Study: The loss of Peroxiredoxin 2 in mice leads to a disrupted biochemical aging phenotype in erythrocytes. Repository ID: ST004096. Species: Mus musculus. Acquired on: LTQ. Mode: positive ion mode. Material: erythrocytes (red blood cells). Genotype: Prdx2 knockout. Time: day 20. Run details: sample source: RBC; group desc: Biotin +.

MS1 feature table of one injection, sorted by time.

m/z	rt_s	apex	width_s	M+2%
416.1	186	1.8e4	2	-
271.1	186	1.0e4	8	-
336.5	186	1.0e4	3	-
413.3	186	9.7e3	14	-
340.0	187	1.0e4	4	-
321.1	187	9.4e3	5	-
323.3	187	1.4e4	11	-
226.1	187	1.2e4	7	-
490.2	188	1.8e4	1	-
256.1	188	1.6e4	11	-
394.4	188	5.5e4	4	-
417.3	188	2.7e4	12	-
227.0	188	2.3e4	3	-
232.1	188	2.2e4	4	-
116.2	188	2.1e4	32	-
242.1	188	1.1e4	8	-
412.7	188	9.8e3	5	-
248.1	190	1.8e4	8	-
267.1	190	9.1e3	12	-
261.1	190	9.1e3	9	-
447.8	190	4.7e4	2	-
347.0	190	1.4e4	3	-
350.9	190	1.3e4	3	-
316.1	190	1.1e4	4	-
317.1	190	1.1e4	2	-
290.1	190	1.0e4	2	-
432.4	190	9.2e3	3	-
325.2	191	4.0e4	3	-
301.1	191	3.9e4	2	-
359.3	191	3.4e4	2	-
319.0	191	3.4e4	2	-
470.6	191	2.9e4	2	12
262.0	191	2.6e4	3	-
632.9	191	2.4e4	3	-
360.2	191	2.3e4	2	-
627.2	191	2.1e4	2	-
327.1	191	1.9e4	2	-
318.0	191	1.6e4	2	-
361.1	191	1.3e4	2	-
446.6	191	1.1e4	2	-
321.0	191	1.1e4	2	-
332.7	191	9.4e3	4	-
255.1	191	3.0e4	4	-
346.0	191	1.9e4	3	-
628.1	191	1.6e4	2	-
156.1	191	1.6e4	5	-
332.2	191	1.5e4	4	-
392.0	191	1.2e4	15	-
281.2	191	1.1e4	4	-
344.9	191	9.7e3	5	-
355.1	191	9.4e3	3	-
138.2	192	3.3e4	5	-
354.2	192	1.7e4	6	-
336.7	192	1.2e4	3	-
389.9	192	1.1e4	1	-
407.8	192	1.1e4	6	-
402.3	192	9.2e3	4	-
115.2	192	1.8e4	22	-
409.2	192	1.7e4	3	-
370.3	192	9.6e3	5	-
259.0	192	9.7e3	2	-
375.3	192	9.1e3	3	-
107.1	193	2.0e4	23	-
410.2	193	1.8e4	4	-
286.5	193	1.2e4	3	-
632.4	193	1.2e4	3	-
320.1	193	9.5e3	2	-
243.0	193	1.5e4	5	-
172.2	194	5.4e4	11	-
460.3	194	1.6e4	1	-
307.2	194	1.2e4	2	-
520.2	194	4.6e4	2	-
226.1	194	2.4e4	4	-
411.4	194	3.6e4	8	-
534.2	194	1.3e4	2	-
238.1	194	9.8e3	20	-
209.1	195	2.8e4	21	-
189.0	195	2.5e4	21	-
462.0	195	1.4e4	3	-
273.2	195	1.2e4	18	-
383.2	195	9.6e3	5	-
349.0	196	1.4e4	3	-
295.4	196	2.4e4	3	-
296.1	196	1.8e4	4	-
517.1	196	1.2e4	3	29
117.1	196	1.2e4	12	-
453.7	196	1.0e4	3	-
295.1	197	1.6e4	4	-
412.4	197	1.4e4	6	-
121.1	197	3.3e4	12	-
411.9	197	2.2e4	7	-
260.0	197	1.8e4	11	-
144.1	197	1.4e4	22	-
318.1	198	8.9e3	6	-
274.1	198	1.1e4	4	-
315.1	199	1.2e4	3	-
147.1	200	3.7e4	143	-
564.3	200	4.3e4	2	-
307.1	200	1.1e4	6	-
129.1	200	5.1e4	21	-
119.1	200	2.5e4	34	-
256.1	200	1.6e4	21	-
578.3	200	1.2e4	2	-
504.3	201	1.1e4	2	-
233.2	202	3.3e4	7	-
221.1	202	1.5e4	5	-
408.6	202	1.0e4	3	-
160.2	203	2.3e4	21	-
276.0	203	2.2e4	2	-
312.1	203	9.4e3	9	-
412.6	203	1.5e4	3	-
690.3	203	1.1e4	2	-
145.1	203	2.3e4	22	-
292.1	203	1.1e4	3	-
407.4	203	9.7e3	4	-
174.1	204	5.4e4	21	-
175.0	204	4.1e4	23	-
278.1	204	3.2e4	3	-
301.1	204	1.8e4	4	-
302.1	204	1.4e4	3	-
287.0	204	1.1e4	16	-
209.9	204	5.6e4	21	-
211.0	204	4.3e4	3	-
411.7	204	3.1e4	8	-
191.1	204	3.0e4	22	-
300.3	204	3.0e4	2	-
268.1	204	1.8e4	4	-
322.2	204	1.3e4	5	-
264.1	205	1.1e4	10	-
192.1	205	3.7e4	3	-
272.1	205	1.3e4	22	-
341.2	205	1.3e4	3	-
811.1	205	1.2e4	5	-
332.0	205	9.5e3	3	-
422.2	205	9.2e3	3	-
207.0	206	3.0e4	19	-
608.3	206	2.9e4	2	20
261.1	206	1.0e4	15	-
422.1	206	8.9e3	4	-
146.1	206	3.6e4	3	-
378.1	206	3.3e4	2	-
410.9	206	2.8e4	9	-
377.1	206	2.4e4	4	-
379.0	206	2.0e4	2	-
383.3	206	1.8e4	2	-
361.2	206	1.2e4	2	-
232.0	207	1.8e4	10	-
176.0	207	3.5e4	8	-
329.9	207	3.1e4	5	-
208.1	207	3.1e4	19	-
408.0	207	1.3e4	3	-
259.1	208	1.1e4	7	-
164.0	208	5.5e4	35	-
159.1	209	3.2e4	9	-
122.2	209	1.3e4	8	-
407.2	209	1.1e4	4	-
177.0	209	3.1e4	22	-
128.2	209	2.1e4	6	-
464.1	210	4.8e4	2	-
469.9	210	1.4e4	3	-
463.3	210	9.8e3	2	-
441.2	210	1.1e4	2	29
411.4	211	4.7e4	10	-
178.1	211	3.2e4	21	-
335.2	211	3.2e4	2	-
652.3	211	2.7e4	2	-
162.1	211	2.2e4	22	-
249.1	211	1.1e4	7	-
342.2	211	1.1e4	3	-
141.2	212	1.8e4	8	-
408.8	212	1.3e4	3	-
298.0	212	2.7e4	2	-
296.1	212	2.3e4	2	-
466.2	212	1.8e4	2	-
286.2	212	1.2e4	3	-
309.1	212	1.1e4	3	-
597.7	212	3.8e4	3	-
390.4	212	2.0e4	4	-
265.1	212	1.9e4	7	-
420.2	212	1.7e4	4	-
303.0	212	1.2e4	3	-
308.1	212	1.2e4	2	-
370.2	212	1.1e4	4	-
339.2	212	1.1e4	6	-
319.3	212	9.9e3	2	-
424.2	213	5.4e4	2	-
427.2	213	3.3e4	3	-
385.1	213	2.6e4	2	-
428.3	213	2.6e4	3	-
375.3	213	2.5e4	3	-
604.4	213	2.5e4	2	-
603.0	213	2.4e4	4	-
429.1	213	2.0e4	3	-
758.7	213	1.7e4	3	-
450.8	213	1.5e4	2	-
398.2	213	1.4e4	2	-
399.1	213	1.2e4	4	-
460.3	213	1.1e4	2	-
434.3	213	1.0e4	5	-
353.4	213	9.7e3	3	-
474.8	213	9.3e3	2	-
437.9	213	8.9e3	2	-
241.0	213	5.8e4	2	-
426.2	213	4.2e4	3	-
449.7	213	2.9e4	2	-
416.1	213	2.7e4	3	-
612.0	213	2.3e4	2	-
411.9	213	1.8e4	2	-
254.0	213	1.6e4	4	-
313.9	213	1.6e4	4	-
811.7	213	1.5e4	2	-
600.9	213	1.4e4	3	-
565.2	213	1.3e4	2	-
431.2	213	1.3e4	3	-
606.9	213	1.3e4	3	-
337.1	213	1.3e4	7	-
459.7	213	1.3e4	3	-
567.2	213	1.3e4	3	-
473.9	213	1.1e4	3	-
314.4	214	5.5e4	3	-
415.1	214	5.4e4	2	-
448.7	214	3.1e4	2	-
428.1	214	2.7e4	4	-
613.0	214	2.6e4	4	-
605.0	214	2.4e4	2	-
563.1	214	1.9e4	2	-
374.3	214	1.8e4	2	-
591.7	214	1.8e4	2	-
432.8	214	1.7e4	3	-
758.5	214	1.7e4	2	-
358.2	214	1.7e4	3	-
363.9	214	1.6e4	4	-
443.1	214	1.6e4	2	-
386.1	214	1.4e4	1	-
518.3	214	1.3e4	2	-
320.6	214	1.2e4	3	-
455.3	214	1.1e4	2	-
364.9	214	9.9e3	7	-
837.2	214	9.9e3	3	-
584.1	214	9.7e3	3	-
400.3	214	9.6e3	5	-
381.9	214	3.4e4	2	-
609.9	214	2.6e4	2	-
414.2	214	1.8e4	4	-
431.7	214	1.6e4	2	-
355.2	214	1.4e4	2	-
583.2	214	1.4e4	2	-
421.1	214	1.1e4	3	-
219.1	215	4.2e4	6	-
311.8	215	3.4e4	5	-
443.9	215	2.9e4	2	-
422.4	215	2.7e4	3	-
592.8	215	2.4e4	4	-
289.1	215	2.2e4	4	-
611.2	215	2.2e4	2	-
295.1	215	1.6e4	5	-
601.9	215	1.4e4	3	-
307.0	215	1.3e4	4	-
452.8	215	1.1e4	4	-
298.0	215	3.5e4	3	-
281.1	215	1.8e4	4	-
453.9	215	1.7e4	2	-
413.2	215	1.3e4	4	-
309.9	215	1.3e4	5	-
393.3	215	1.2e4	2	-
292.1	215	1.1e4	4	-
303.2	215	1.1e4	3	-
411.5	215	4.2e4	4	-
357.2	215	3.6e4	2	-
696.4	215	2.5e4	2	-
291.1	215	1.1e4	3	-
296.1	216	1.8e4	4	-
164.1	216	5.8e4	80	-
271.1	216	2.3e4	3	-
410.6	216	1.8e4	3	-
299.1	217	3.1e4	3	-
311.1	217	1.6e4	8	-
386.4	217	9.7e3	3	-
327.2	217	4.3e4	3	-
305.2	217	2.8e4	2	-
343.2	217	3.2e4	2	-
327.0	217	3.2e4	4	-
344.2	217	2.0e4	2	-
262.1	217	1.9e4	2	-
306.4	217	1.3e4	4	-
308.1	217	9.1e3	7	-
208.9	218	2.9e4	3	-
295.7	218	2.1e4	2	-
342.2	218	1.1e4	3	-
294.3	219	1.0e4	3	-
319.2	219	1.0e4	4	-
378.1	219	4.7e4	2	-
275.2	219	1.1e4	5	-
379.2	219	4.1e4	2	-
329.9	219	2.5e4	15	-
380.1	219	1.9e4	2	-
383.3	219	1.8e4	2	-
370.5	219	1.6e4	3	-
411.2	220	4.0e4	4	-
463.4	220	1.8e4	4	-
331.0	220	1.6e4	16	-
386.4	220	1.2e4	2	-
145.1	220	3.0e4	6	-
162.1	220	2.4e4	20	-
410.0	220	2.1e4	12	-
427.1	220	1.3e4	5	-
506.2	221	1.5e4	2	-
328.6	222	1.1e4	4	-
360.1	222	1.3e4	4	-
122.3	222	1.4e4	14	-
336.8	222	1.2e4	5	-
365.2	222	9.4e3	2	-
176.1	223	3.5e4	12	-
319.1	223	2.9e4	2	-
392.9	223	1.5e4	3	-
404.2	223	1.0e4	4	-
318.1	223	1.0e4	3	-
401.3	223	5.7e4	2	-
233.3	224	2.6e4	13	-
252.0	224	1.3e4	5	-
384.1	224	1.1e4	3	-
389.3	224	8.9e3	3	-
408.1	224	1.9e4	2	-
345.2	224	1.6e4	2	-
367.1	224	9.8e3	3	-
260.0	224	1.4e4	7	-
309.0	225	1.0e4	12	-
329.1	226	1.9e4	7	-
240.1	226	4.3e4	2	-
143.1	226	3.0e4	34	-
121.1	226	2.8e4	11	-
119.1	226	2.4e4	31	-
295.0	226	1.9e4	11	-
257.0	226	1.8e4	4	-
253.1	226	1.3e4	5	-
480.1	226	9.2e3	5	-
423.2	227	4.1e4	2	-
160.2	227	2.5e4	10	-
413.1	227	1.9e4	2	-
293.0	227	1.8e4	6	-
310.0	227	1.1e4	3	-
312.8	227	5.7e4	2	-
411.2	227	4.8e4	10	-
321.2	227	4.5e4	2	-
430.1	227	1.5e4	3	-
289.1	227	1.5e4	9	-
415.0	227	1.4e4	4	-
259.3	227	1.0e4	2	-
403.1	227	1.0e4	4	-
337.2	227	8.9e3	3	-
299.9	227	4.2e4	2	-
297.2	227	3.8e4	3	-
430.9	227	2.9e4	2	-
409.1	227	2.7e4	3	-
289.9	227	2.6e4	2	-
410.2	227	2.4e4	11	-
322.1	227	2.4e4	3	-
320.2	227	2.1e4	3	-
407.1	227	1.9e4	2	-
291.0	227	1.8e4	3	-
281.1	227	1.8e4	5	-
267.1	227	1.7e4	8	-
326.3	227	1.7e4	3	-
282.0	227	1.7e4	2	-
335.2	227	1.5e4	3	-
293.9	227	1.4e4	2	-
318.2	227	1.4e4	7	-
328.1	227	9.3e3	10	-
462.2	228	3.7e4	2	-
298.0	228	2.7e4	3	-
284.0	228	2.7e4	2	-
311.8	228	2.3e4	3	-
291.9	228	1.9e4	2	-
266.0	228	1.7e4	3	-
125.2	228	1.2e4	42	-
420.1	228	1.1e4	5	-
399.2	228	9.6e3	12	-
411.9	228	4.2e4	4	-
133.1	228	3.0e4	78	-
484.0	228	1.2e4	3	-
163.1	229	5.0e4	16	-
346.2	229	2.5e4	2	-
345.1	229	2.5e4	2	-
118.2	229	2.0e4	17	-
362.2	229	1.8e4	2	-
381.2	229	1.3e4	3	-
303.3	229	1.0e4	4	-
259.1	229	4.1e4	2	-
360.2	229	4.0e4	2	-
361.2	229	3.9e4	2	-
383.2	229	2.9e4	3	-
313.0	229	2.5e4	10	-
382.2	229	2.4e4	2	-
359.2	229	1.8e4	4	-
384.3	229	1.4e4	3	-
461.1	229	1.2e4	3	-
336.9	229	1.0e4	5	-
273.1	229	3.1e4	3	-
319.0	229	3.1e4	2	-
237.1	229	1.7e4	6	-
